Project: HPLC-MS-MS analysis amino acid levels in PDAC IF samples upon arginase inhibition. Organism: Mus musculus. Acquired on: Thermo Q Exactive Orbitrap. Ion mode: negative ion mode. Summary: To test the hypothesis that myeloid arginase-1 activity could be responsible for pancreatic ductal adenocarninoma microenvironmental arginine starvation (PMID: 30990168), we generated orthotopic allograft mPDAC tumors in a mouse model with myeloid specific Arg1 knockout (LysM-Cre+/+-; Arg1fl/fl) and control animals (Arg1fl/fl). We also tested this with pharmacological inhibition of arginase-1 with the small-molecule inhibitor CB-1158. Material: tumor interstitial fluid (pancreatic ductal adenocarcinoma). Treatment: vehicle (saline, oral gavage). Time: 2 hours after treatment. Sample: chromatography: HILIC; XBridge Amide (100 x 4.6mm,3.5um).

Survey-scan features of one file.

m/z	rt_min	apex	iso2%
116.929	8.58	6.4e4	-
243.062	8.58	5.2e4	-
228.000	8.58	5.0e4	-
226.012	8.58	4.6e4	-
253.057	8.58	4.5e4	-
254.131	8.58	4.5e4	-
387.166	8.60	7.1e5	-
122.058	8.60	6.5e5	-
72.009	8.60	3.6e5	-
200.054	8.60	2.4e5	-
177.041	8.60	2.2e5	-
75.013	8.60	2.1e5	-
345.144	8.60	1.7e5	-
122.064	8.60	1.6e5	-
125.066	8.60	1.2e5	-
310.078	8.60	9.7e4	-
264.101	8.60	9.0e4	-
119.048	8.60	8.6e4	-
259.091	8.60	8.5e4	-
253.050	8.60	8.3e4	-
256.086	8.60	7.5e4	-
315.089	8.60	7.4e4	-
205.072	8.60	6.9e4	-
269.249	8.60	4.4e4	-
261.096	8.60	4.4e4	-
126.056	8.60	3.9e4	-
176.010	8.60	3.8e4	-
170.053	8.63	6.0e5	-
131.046	8.63	2.0e5	-
216.028	8.63	1.4e5	-
205.065	8.63	1.2e5	-
189.088	8.63	9.8e4	-
171.078	8.63	7.2e4	-
214.039	8.63	6.7e4	-
192.104	8.63	6.0e4	-
162.077	8.63	5.8e4	-
127.040	8.63	4.7e4	-
136.040	8.63	2.8e4	-
119.947	8.63	2.7e4	-
375.154	8.65	6.9e5	-
380.165	8.65	4.7e5	-
306.077	8.65	4.6e5	-
164.039	8.65	4.5e5	-
346.128	8.65	3.8e5	-
160.025	8.65	1.7e5	-
398.120	8.65	1.7e5	-
299.102	8.65	1.3e5	-
118.098	8.65	7.2e4	-
321.050	8.65	6.2e4	-
166.015	8.65	5.5e4	-
319.092	8.65	4.2e4	-
171.007	8.65	3.6e4	-
414.094	8.67	2.0e5	-
280.236	8.67	4.8e4	-
128.965	8.67	4.6e4	-
79.031	8.67	4.1e4	-
187.042	8.70	7.8e5	-
146.039	8.70	4.4e5	-
116.047	8.70	3.0e5	-
381.111	8.70	1.4e5	-
260.058	8.70	5.1e4	-
149.061	8.70	3.5e4	-
324.094	8.72	5.9e5	-
409.163	8.72	3.4e5	-
331.128	8.72	2.5e5	-
89.055	8.72	2.4e5	-
133.031	8.72	2.1e5	-
128.030	8.72	1.3e5	-
441.105	8.72	9.1e4	-
267.072	8.72	8.1e4	-
401.130	8.72	7.3e4	-
90.031	8.72	5.3e4	-
60.020	8.72	3.6e4	-
132.972	8.74	4.7e5	-
147.043	8.74	4.4e5	-
228.049	8.74	3.0e5	-
133.024	8.74	1.4e5	-
293.099	8.74	1.3e5	-
337.059	8.74	1.0e5	-
129.032	8.74	7.8e4	-
244.014	8.74	7.3e4	-
100.040	8.74	6.8e4	-
74.048	8.74	5.9e4	-
137.028	8.74	5.3e4	-
341.110	8.74	4.1e4	-
136.863	8.74	3.0e4	-
402.165	8.77	4.1e5	-
134.049	8.77	4.1e5	-
315.081	8.77	3.2e5	-
275.021	8.77	2.4e5	-
107.066	8.77	1.7e5	-
82.030	8.77	1.1e5	-
75.022	8.77	8.9e4	-
274.025	8.77	8.4e4	-
321.095	8.77	7.7e4	-
157.087	8.77	5.9e4	-
138.093	8.77	5.5e4	-
140.035	8.77	3.8e4	-
331.055	8.79	6.1e5	-
193.035	8.79	5.9e5	-
89.028	8.79	5.8e5	-
151.056	8.79	5.8e5	-
168.028	8.79	3.3e5	-
236.988	8.79	2.2e5	-
68.014	8.79	1.8e5	-
308.992	8.79	1.6e5	-
314.097	8.79	1.6e5	-
219.978	8.79	1.4e5	-
187.025	8.79	1.2e5	-
204.004	8.79	1.0e5	-
113.055	8.79	9.8e4	-
84.046	8.79	9.4e4	-
471.152	8.79	9.2e4	-
353.037	8.79	9.1e4	-
266.005	8.79	8.3e4	-
132.699	8.79	6.8e4	-
132.302	8.79	6.5e4	-
116.074	8.79	6.3e4	-
133.731	8.79	5.4e4	-
203.083	8.79	5.0e4	-
227.202	8.79	4.6e4	-
109.041	8.82	7.7e5	-
72.993	8.82	4.5e5	-
244.023	8.82	4.1e5	-
330.071	8.82	3.7e5	-
184.002	8.82	3.1e5	-
145.067	8.82	2.4e5	-
145.070	8.82	1.8e5	-
146.025	8.82	1.8e5	-
217.083	8.82	1.6e5	-
361.102	8.82	1.2e5	-
128.040	8.82	1.2e5	-
156.028	8.82	1.1e5	-
145.126	8.82	1.1e5	-
145.042	8.82	1.0e5	-
279.035	8.82	1.0e5	-
146.068	8.82	9.7e4	-
369.011	8.82	8.5e4	-
145.081	8.82	6.4e4	-
222.111	8.82	5.6e4	-
187.042	8.84	7.0e5	-
89.022	8.84	6.3e5	-
215.033	8.84	3.9e5	-
227.065	8.84	2.9e5	-
89.015	8.84	2.0e5	-
115.040	8.84	1.9e5	-
317.040	8.84	1.7e5	-
145.110	8.84	1.3e5	-
399.058	8.84	1.3e5	-
181.039	8.84	1.2e5	-
110.985	8.84	9.5e4	-
133.003	8.84	9.4e4	-
321.065	8.84	7.7e4	-
222.098	8.84	6.9e4	-
116.025	8.84	5.9e4	-
313.113	8.84	5.7e4	-
220.991	8.84	4.5e4	-
159.103	8.84	3.9e4	-
172.002	8.87	2.7e5	-
89.048	8.87	2.5e5	-
218.995	8.87	1.9e5	-
291.131	8.87	1.7e5	-
281.979	8.87	1.4e5	-
175.036	8.87	1.3e5	-
133.027	8.87	1.1e5	-
167.878	8.87	8.0e4	-
208.986	8.87	6.6e4	-
139.045	8.87	6.1e4	-
158.939	8.87	5.5e4	-
97.041	8.87	5.2e4	-
156.005	8.87	5.1e4	-
258.049	8.87	3.7e4	-
74.049	8.87	3.3e4	-
125.036	8.89	4.0e5	-
146.059	8.89	3.6e5	-
329.087	8.89	2.6e5	-
316.055	8.89	2.3e5	-
136.037	8.89	2.3e5	-
279.233	8.89	2.0e5	-
398.074	8.89	1.4e5	-
325.125	8.89	1.0e5	-
173.005	8.89	8.5e4	-
136.044	8.89	7.5e4	-
385.042	8.89	7.4e4	-
303.024	8.89	6.9e4	-
123.020	8.89	6.5e4	-
175.006	8.89	5.9e4	-
78.958	8.89	5.7e4	-
101.072	8.89	5.5e4	-
287.982	8.89	5.5e4	-
205.963	8.89	3.9e4	-
113.036	8.91	4.3e5	-
325.174	8.91	2.9e5	-
114.020	8.91	2.8e5	-
162.076	8.91	2.2e5	-
155.059	8.91	1.6e5	-
160.912	8.91	1.6e5	-
242.070	8.91	1.5e5	-
215.082	8.91	1.3e5	-
140.012	8.91	9.0e4	-
